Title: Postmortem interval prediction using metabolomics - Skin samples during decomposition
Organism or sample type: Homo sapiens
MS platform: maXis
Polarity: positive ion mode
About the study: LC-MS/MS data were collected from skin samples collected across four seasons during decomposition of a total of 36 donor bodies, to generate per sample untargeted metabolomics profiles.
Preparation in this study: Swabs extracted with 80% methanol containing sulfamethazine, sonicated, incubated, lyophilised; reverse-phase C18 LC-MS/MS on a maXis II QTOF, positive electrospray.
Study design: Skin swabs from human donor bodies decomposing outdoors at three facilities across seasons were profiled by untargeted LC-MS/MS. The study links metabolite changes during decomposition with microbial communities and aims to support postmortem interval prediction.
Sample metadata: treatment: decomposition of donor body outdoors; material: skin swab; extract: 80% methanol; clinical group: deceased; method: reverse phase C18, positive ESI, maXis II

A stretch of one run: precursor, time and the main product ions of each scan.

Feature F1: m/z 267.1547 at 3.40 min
95.0736[9]
100.9974[11]
121.0907[11]
161.0995[15]
163.8944[10]
189.0921[9]
191.1048[8]
205.1598[12]
233.1010[7]
233.1206[8]
234.0216[11]
239.0846[8]
248.1027[8]
249.1130[8]
249.1368[9]
249.1582[9]
257.0678[10]
267.1565[100]

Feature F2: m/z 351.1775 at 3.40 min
145.1058[6]
167.0392[5]
167.0705[8]
184.0781[5]
193.1078[5]
228.1062[5]
235.0922[26]
236.0812[6]
249.1140[5]
277.1027[6]
291.1273[7]
293.1415[15]
307.1483[11]
307.1992[6]
333.1620[10]
349.1320[6]
349.1861[14]
351.1827[100]

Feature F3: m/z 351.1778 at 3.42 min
175.1152[4]
183.1014[5]
184.0563[4]
191.0543[7]
209.0687[5]
234.2370[4]
235.0690[9]
235.0950[39]
236.0896[7]
251.1219[5]
293.1363[10]
307.1136[4]
307.1499[5]
317.0765[5]
333.1970[5]
349.1616[11]
349.1832[9]
351.1797[100]

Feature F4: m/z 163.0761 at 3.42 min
90.0595[9]
101.0968[21]
105.0353[59]
119.0714[14]
163.0730[100]

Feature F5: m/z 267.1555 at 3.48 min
121.1066[8]
141.0600[5]
160.9800[5]
161.0505[8]
173.1271[7]
178.9564[5]
207.1674[6]
211.0740[7]
222.1237[5]
226.0440[5]
249.0656[5]
249.1127[9]
249.1429[6]
250.0780[8]
251.2094[6]
265.1281[5]
265.1487[5]
267.1559[100]

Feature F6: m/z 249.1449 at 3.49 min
95.0903[4]
105.0313[3]
107.0731[2]
126.0331[3]
160.9592[3]
166.0880[5]
191.1334[3]
207.0446[3]
214.0166[3]
229.0461[2]
249.1456[100]

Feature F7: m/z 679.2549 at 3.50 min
110.0347[4]
169.0874[4]
181.0473[6]
187.1091[5]
313.0815[4]
325.1221[4]
337.0271[4]
337.1048[65]
338.1170[13]
363.1744[5]
364.1616[5]
365.1348[100]
366.1356[27]
367.1430[5]
367.2132[5]
467.1846[4]
625.8587[4]
679.2554[5]

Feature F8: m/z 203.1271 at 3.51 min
83.0829[8]
87.0307[9]
91.0480[16]
93.0631[6]
97.0628[9]
97.1032[10]
101.0645[8]
152.0033[7]
160.9783[6]
162.1006[8]
167.0781[9]
185.1149[29]
203.1253[100]

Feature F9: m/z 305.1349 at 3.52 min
90.0246[14]
107.0736[9]
109.1010[10]
133.0531[9]
143.1041[16]
145.0920[12]
183.1011[16]
183.1408[13]
193.0564[9]
209.0775[13]
241.0816[13]
247.1368[10]
251.0829[9]
266.0213[9]
276.1971[12]
281.0948[10]
285.2169[13]
305.1346[100]

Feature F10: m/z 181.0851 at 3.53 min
105.0331[49]
121.0424[24]
123.0448[79]
123.1257[21]
124.0483[15]
125.0433[13]
139.0702[19]
141.9447[19]
159.9544[23]
160.9791[26]
164.0825[17]
165.0851[19]
177.9760[17]
181.0833[100]

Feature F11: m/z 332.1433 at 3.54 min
105.0808[14]
118.0903[10]
137.0899[15]
143.0699[9]
149.0391[10]
149.0625[100]
150.0622[16]
163.0634[11]
165.0408[9]
165.0608[37]
167.0709[9]
211.0860[25]
247.0910[19]
250.1299[8]
269.0703[16]
315.0980[9]
315.1303[14]
316.1189[9]

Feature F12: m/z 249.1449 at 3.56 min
95.0804[4]
105.0653[7]
117.0956[6]
129.0524[4]
169.1055[3]
204.1135[3]
207.1007[5]
227.0909[5]
231.1420[3]
233.0849[5]
249.1454[100]

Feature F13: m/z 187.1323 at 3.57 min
92.9827[4]
93.0248[12]
99.0808[8]
105.0327[8]
109.1011[26]
139.1146[19]
145.0084[16]
156.0703[16]
163.1144[30]
164.0282[6]
165.0558[14]
169.1229[34]
181.1219[8]
181.9489[20]
187.1294[100]

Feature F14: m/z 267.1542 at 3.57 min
93.0754[6]
107.0856[6]
111.0736[6]
151.1101[7]
169.0560[20]
169.0945[5]
170.0406[7]
193.1201[6]
199.0576[7]
209.0908[6]
209.1120[13]
219.0611[6]
235.1513[5]
248.1255[6]
249.1138[8]
251.1492[7]
265.1390[14]
267.1539[100]

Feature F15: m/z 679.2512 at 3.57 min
81.0308[3]
163.0568[3]
169.0837[4]
217.1147[3]
335.1839[7]
337.0429[5]
337.1034[66]
337.1923[4]
338.1016[12]
353.1465[4]
357.1143[4]
363.1757[7]
365.0559[4]
365.1339[100]
365.1986[3]
366.1346[19]
367.1978[4]
381.7357[3]

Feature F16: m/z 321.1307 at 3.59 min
94.0385[7]
107.0434[7]
123.0395[18]
123.0783[8]
160.1257[6]
165.0941[6]
173.1078[7]
189.1237[7]
215.1285[6]
249.1146[6]
249.1458[9]
265.1541[10]
282.2086[8]
319.0465[6]
319.1470[12]
319.1723[8]
319.2298[6]
321.1315[100]

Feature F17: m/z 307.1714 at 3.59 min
97.0675[20]
99.0475[17]
107.0493[75]
131.0510[19]
159.0841[45]
173.0941[35]
176.1168[11]
187.1047[31]
189.1262[15]
209.1305[12]
255.1112[14]
281.1111[15]
295.1865[14]
305.1288[17]
305.1797[12]
305.2213[14]
305.2535[23]
307.1679[100]

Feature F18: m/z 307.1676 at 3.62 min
99.0453[59]
105.0334[93]
107.0485[79]
157.0869[60]
177.1195[56]
180.0626[65]
181.0424[64]
201.1594[59]
209.1405[67]
215.0220[60]
229.0484[81]
271.1290[90]
289.0835[59]
291.1299[54]
291.1570[54]
303.1822[54]
305.1171[100]
305.2223[72]

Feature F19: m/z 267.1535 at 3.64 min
91.0559[72]
99.0409[70]
149.0858[77]
150.0554[73]
153.0584[77]
166.0725[92]
173.1338[69]
208.1064[76]
227.0485[64]
233.1002[77]
243.0974[86]
245.0624[70]
248.1340[74]
249.1161[89]
249.1453[66]
249.1938[100]
263.0913[74]
265.1449[70]

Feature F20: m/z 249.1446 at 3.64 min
159.0835[16]
164.0984[14]
175.0778[16]
187.9576[4]
191.7891[21]
197.0121[9]
205.2017[12]
226.0326[12]
231.1760[10]
242.8055[4]
249.1430[100]

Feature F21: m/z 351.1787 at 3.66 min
100.0490[20]
107.0487[22]
123.0666[20]
149.0591[16]
179.1096[22]
181.1240[19]
184.1095[21]
187.0765[17]
199.0867[21]
206.1254[25]
211.1065[20]
211.1306[53]
288.1877[16]
311.1170[18]
325.0538[16]
331.1607[17]
349.1581[100]
349.2022[90]

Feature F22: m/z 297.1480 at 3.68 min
107.0486[60]
108.0566[20]
133.0650[100]
149.0639[18]
177.0924[44]
191.1045[42]
192.1179[23]
208.1375[18]
209.1157[21]
237.0832[22]
257.0658[19]
257.2435[28]
262.0723[19]
279.1412[29]
291.1002[17]
295.0734[26]
295.1564[19]
297.1442[64]

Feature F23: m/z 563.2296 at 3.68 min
174.1328[7]
227.1089[12]
243.1332[8]
249.0578[8]
249.1041[42]
249.1445[8]
252.1173[7]
267.1526[10]
277.1001[8]
294.1356[7]
337.1004[100]
337.1958[9]
338.0980[26]
339.1817[7]
365.1325[11]
368.1938[7]
495.2877[7]
561.2503[9]

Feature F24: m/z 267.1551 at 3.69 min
105.0339[9]
109.0642[7]
111.0829[12]
113.0924[11]
125.0642[10]
155.1389[8]
161.0633[8]
180.0300[10]
180.0667[9]
193.0929[11]
209.1102[9]
238.1778[6]
248.1638[7]
249.1299[13]
249.1500[13]
250.1058[7]
251.1272[15]
267.1539[100]

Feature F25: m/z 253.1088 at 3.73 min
100.1135[4]
101.0957[11]
125.1072[7]
128.0224[3]
142.1349[4]
153.0233[21]
155.0199[8]
167.1303[15]
170.0455[100]
171.0487[16]
172.0438[24]
177.0816[5]
177.1011[4]
184.1570[30]
185.1510[3]
195.0408[10]
209.1519[4]
253.1063[34]

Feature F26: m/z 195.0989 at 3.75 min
91.0534[2]
109.1014[4]
133.0957[4]
159.1180[4]
177.1277[6]
195.0977[100]

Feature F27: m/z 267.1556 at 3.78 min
99.0394[5]
112.0758[10]
123.1212[7]
139.0409[6]
139.1121[5]
147.1141[7]
159.1203[5]
179.1454[6]
181.0941[6]
191.1014[9]
233.1222[5]
249.1471[18]
251.1401[6]
251.1663[5]
253.0651[7]
263.0836[6]
264.7997[5]
267.1522[100]

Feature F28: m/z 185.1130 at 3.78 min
104.9281[20]
121.1057[28]
124.0852[26]
127.0871[26]
144.1422[15]
145.1011[23]
151.0690[26]
163.1149[69]
167.0802[11]
181.0188[14]
181.1373[23]
185.1116[100]

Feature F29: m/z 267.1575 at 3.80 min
91.0515[69]
109.0677[46]
121.0971[100]
133.0310[40]
163.1158[48]
173.1005[88]
189.1119[55]
191.0149[58]
202.1667[42]
209.1164[56]
221.0986[62]
233.1135[45]
249.1078[33]
249.1631[34]
250.1504[24]
251.1637[44]
265.1288[35]

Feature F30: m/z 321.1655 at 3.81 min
99.0419[36]
101.0590[36]
151.0933[28]
176.1161[28]
187.0240[27]
190.0970[27]
193.9809[32]
223.1026[28]
225.0974[39]
239.1568[26]
255.0567[31]
303.1617[39]
304.1423[31]
305.2142[37]
305.2631[44]
319.1026[28]
319.1575[100]
319.2022[29]

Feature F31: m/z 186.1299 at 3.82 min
95.0791[9]
95.1295[8]
101.0916[21]
125.0601[20]
149.0888[21]
149.1314[15]
163.1179[100]
167.0999[26]
170.0647[17]
181.1311[17]
186.1302[32]

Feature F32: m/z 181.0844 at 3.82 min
121.0901[18]
121.1069[18]
141.0473[19]
159.9671[19]
160.0279[11]
163.0904[31]
177.9806[14]
181.0824[100]

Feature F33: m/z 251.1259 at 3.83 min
83.0853[5]
128.0095[6]
129.0251[7]
152.1098[4]
153.0238[13]
167.1105[5]
167.1308[12]
170.0469[100]
171.0184[5]
178.0228[9]
184.1518[9]
191.1062[6]
195.0353[8]
201.1943[6]
209.1438[5]
233.2268[5]
240.1008[6]
251.1245[20]

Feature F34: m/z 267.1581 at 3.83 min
85.0645[8]
105.0694[7]
131.0866[7]
149.0914[14]
165.1297[6]
167.0408[6]
197.0252[7]
222.1500[6]
222.9885[8]
229.0765[7]
235.0997[8]
238.1748[7]
247.1438[9]
249.0646[7]
249.0900[7]
249.1467[12]
265.0674[7]
267.1547[100]

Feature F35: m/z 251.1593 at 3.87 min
105.0383[13]
125.1053[12]
153.0188[18]
154.0213[10]
167.1393[13]
170.0099[19]
170.0464[94]
170.2001[4]
173.1350[10]
178.0157[8]
184.1531[27]
191.1080[7]
195.0448[17]
215.0298[12]
230.0371[9]
251.1562[100]

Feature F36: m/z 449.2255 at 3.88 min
170.0385[33]
175.1501[33]
195.0916[41]
227.1203[81]
233.0767[100]
234.1391[34]
265.1703[28]
275.1514[26]
295.1076[26]
333.1662[34]
355.0840[30]
394.1891[38]
405.1783[26]
407.9632[28]
413.2148[60]
429.1839[41]
431.2285[92]
447.2336[56]

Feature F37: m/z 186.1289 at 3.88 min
108.0838[21]
119.0078[7]
125.0944[17]
145.1038[24]
162.8936[23]
163.1102[57]
163.8295[7]
164.1230[14]
169.0558[10]
181.1132[32]
181.1365[23]
182.1216[23]
186.1329[100]

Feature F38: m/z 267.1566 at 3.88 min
93.0741[6]
97.0633[16]
152.1536[8]
178.0591[8]
181.0737[12]
183.0975[6]
205.1760[6]
221.1262[12]
226.0812[7]
231.1763[7]
233.1656[8]
249.0940[6]
249.1763[11]
251.1400[7]
251.1659[7]
254.0716[6]
265.1485[17]
267.1557[100]

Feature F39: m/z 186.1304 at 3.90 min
95.0518[22]
99.0494[25]
144.1092[26]
145.0918[19]
147.0829[24]
148.9589[18]
157.0676[22]
161.1011[14]
163.1151[100]
164.1130[15]
167.0695[20]
181.1053[43]
181.1276[17]
181.9460[19]
186.1283[85]

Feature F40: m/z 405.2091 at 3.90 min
115.0700[23]
149.0926[25]
155.0718[23]
187.0935[25]
189.1018[23]
199.0934[44]
217.1065[61]
217.1418[45]
227.1261[88]
228.1330[27]
233.0712[35]
245.1254[49]
249.1021[27]
273.0757[24]
385.2202[29]
387.1184[30]
387.1911[100]
403.1829[35]

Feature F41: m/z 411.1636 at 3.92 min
105.0314[11]
139.0405[8]
165.0956[11]
187.0996[7]
195.0787[8]
210.9868[9]
251.1604[8]
253.1049[10]
261.1156[9]
291.1259[20]
311.1880[12]
337.2388[9]
338.2192[11]
351.1476[8]
393.2414[9]
409.2358[17]
409.2669[13]
411.1663[100]

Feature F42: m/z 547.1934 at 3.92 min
163.0744[4]
177.9984[4]
213.0786[4]
233.0790[6]
261.0974[17]
265.1458[7]
307.1000[4]
307.1461[10]
308.1346[4]
309.1304[4]
309.1642[6]
334.1364[4]
336.9918[6]
337.0211[4]
337.1057[100]
338.1092[25]
365.1260[5]
547.1957[7]

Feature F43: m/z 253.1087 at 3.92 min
141.0883[10]
149.0722[8]
153.0156[11]
154.0244[7]
168.0386[7]
169.0936[8]
170.0497[100]
171.0526[11]
172.0507[8]
173.0456[9]
175.1166[9]
179.0044[9]
183.0664[7]
184.1453[25]
184.1590[22]
235.1360[15]
243.0661[10]
251.1682[9]

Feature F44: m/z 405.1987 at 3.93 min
95.0823[49]
105.0720[39]
107.0759[45]
129.0970[35]
149.0908[80]
163.0777[75]
174.0911[46]
243.1213[44]
287.1748[36]
307.1501[39]
343.2531[40]
353.1101[47]
385.2060[42]
387.2020[70]
389.2467[36]
403.1662[100]
403.2037[88]
403.2404[39]

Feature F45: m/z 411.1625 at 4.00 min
167.1067[42]
191.0832[40]
201.0946[39]
205.1161[58]
253.0429[44]
282.9503[53]
289.1817[52]
292.1110[57]
293.1492[46]
313.1009[38]
325.1124[50]
351.1300[100]
377.2724[39]
393.2292[70]
409.0797[45]
409.1172[60]
409.1823[52]
409.2133[94]

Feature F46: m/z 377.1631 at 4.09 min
105.0338[7]
160.9908[20]
161.9894[4]
178.9993[8]
191.0581[4]
197.0132[9]
209.0653[4]
215.0219[14]
258.1003[100]
259.0993[8]
260.0895[3]
277.0711[7]
295.0480[4]
295.0831[24]
296.0937[3]
313.0926[16]
314.0966[3]
375.1923[3]

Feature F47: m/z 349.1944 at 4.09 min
95.1011[55]
121.0998[41]
123.1003[51]
131.0585[48]
139.1099[38]
149.1305[46]
158.0600[52]
160.0715[38]
160.9829[43]
163.0719[100]
181.1232[44]
197.0684[67]
241.1270[40]
277.1620[37]
319.1012[40]
330.2330[43]
332.1628[40]
347.1237[37]

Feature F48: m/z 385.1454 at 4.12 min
99.0356[27]
110.1064[35]
135.0727[32]
153.0907[30]
165.0524[25]
170.9956[25]
189.1126[34]
199.1197[30]
235.0072[60]
253.0119[53]
267.1242[28]
274.1838[28]
293.0160[28]
311.0197[50]
311.0578[100]
312.0558[30]
327.1296[28]
383.2092[50]

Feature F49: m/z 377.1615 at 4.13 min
91.0599[27]
99.0331[28]
99.0888[25]
149.0588[33]
160.9897[50]
165.1240[25]
171.0938[28]
179.0564[27]
203.1110[25]
207.0721[31]
209.1064[26]
215.0173[49]
217.0574[27]
258.0998[100]
295.0801[26]
349.1964[28]
375.1743[65]
375.2129[69]

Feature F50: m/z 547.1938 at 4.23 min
184.0354[4]
224.0847[4]
225.0750[5]
233.0421[4]
233.0792[10]
234.0667[5]
247.1472[5]
261.1125[7]
267.1524[4]
281.1805[4]
299.0208[4]
307.1566[4]
331.0576[4]
337.1029[100]
338.1131[25]
339.1087[5]
375.1664[6]
545.2424[4]

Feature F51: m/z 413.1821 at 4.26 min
91.0577[28]
109.0653[26]
125.0628[26]
125.0933[33]
149.0629[100]
175.1114[35]
183.1276[26]
189.0795[33]
189.1125[44]
193.0856[93]
203.0867[33]
227.1244[59]
247.1184[42]
295.1564[42]
307.1188[69]
397.1671[33]
397.2276[47]
411.1746[28]

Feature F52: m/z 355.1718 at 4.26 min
105.0657[15]
105.0788[12]
161.0897[11]
163.0723[18]
175.1107[29]
176.1136[10]
185.0975[10]
185.1327[10]
221.1458[11]
235.1335[100]
236.1357[12]
241.0802[12]
283.1841[10]
295.1471[41]
296.1581[10]
331.0073[10]
353.1896[19]
353.2290[30]

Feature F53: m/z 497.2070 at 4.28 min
257.1195[3]
259.0924[100]
260.0945[14]
261.1087[96]
262.1097[8]
317.1310[3]
337.1056[3]
377.1454[3]
437.1740[6]
438.1741[2]
495.2961[3]

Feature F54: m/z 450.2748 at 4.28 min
125.0993[20]
171.1042[50]
181.0561[21]
189.1144[38]
209.0723[25]
211.0876[23]
227.1267[46]
245.1366[100]
259.1561[22]
261.1280[24]
270.1737[21]
293.1684[27]
327.1228[22]
333.1651[42]
398.2254[31]
415.2297[51]
417.2519[22]
447.1580[23]

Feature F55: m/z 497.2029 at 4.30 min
125.0897[4]
175.1118[13]
193.1238[4]
249.1527[6]
259.0943[25]
260.0742[4]
260.0994[9]
261.1093[100]
262.1119[13]
272.1586[4]
335.1578[5]
337.1062[4]
377.1035[5]
377.1539[9]
437.1672[7]
495.2424[7]
495.2961[5]
497.1960[33]

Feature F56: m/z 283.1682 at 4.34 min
107.0487[100]
108.0526[11]
112.9918[3]
117.0687[5]
121.0630[4]
133.0663[10]
145.0764[4]
147.0846[7]
153.1335[5]
177.1624[6]
184.0655[4]
189.1314[30]
190.1340[11]
263.1464[3]
265.1064[4]
265.1604[6]
265.2523[5]
283.1657[82]

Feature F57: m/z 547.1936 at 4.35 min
131.0786[4]
144.0957[3]
233.0426[7]
233.0790[32]
261.1118[7]
269.1412[3]
275.0944[4]
295.1478[3]
333.1438[5]
335.1850[7]
337.0324[7]
337.1001[100]
337.1505[3]
338.1039[19]
339.1198[4]
351.1478[4]
545.2194[3]
545.3643[4]

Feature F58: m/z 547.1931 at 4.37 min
129.0710[3]
175.0918[3]
233.0797[22]
238.1033[3]
246.1385[3]
261.1086[9]
284.1441[3]
291.1190[3]
309.1679[3]
316.1186[3]
334.2090[3]
337.0024[3]
337.1051[100]
338.1053[21]
339.0835[4]
339.1095[4]
469.2242[3]
545.2861[4]

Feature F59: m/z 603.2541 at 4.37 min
205.1223[6]
229.0553[5]
259.0852[10]
261.1052[44]
262.1049[5]
277.1736[5]
314.0872[5]
337.0697[6]
337.1002[6]
363.2081[6]
365.0573[8]
365.1312[100]
366.0225[5]
366.1507[27]
367.1485[11]
367.1958[6]
601.2511[5]
601.2817[9]

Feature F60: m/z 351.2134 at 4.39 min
93.0723[2]
99.0724[2]
129.0896[2]
134.9958[1]
151.1034[2]
195.2479[2]
211.0956[2]
233.0343[2]
251.2360[2]
289.2202[2]
311.2117[1]
315.1514[2]
333.1717[2]
335.1804[2]
349.1161[2]
349.1590[3]
349.1949[8]
351.2115[100]
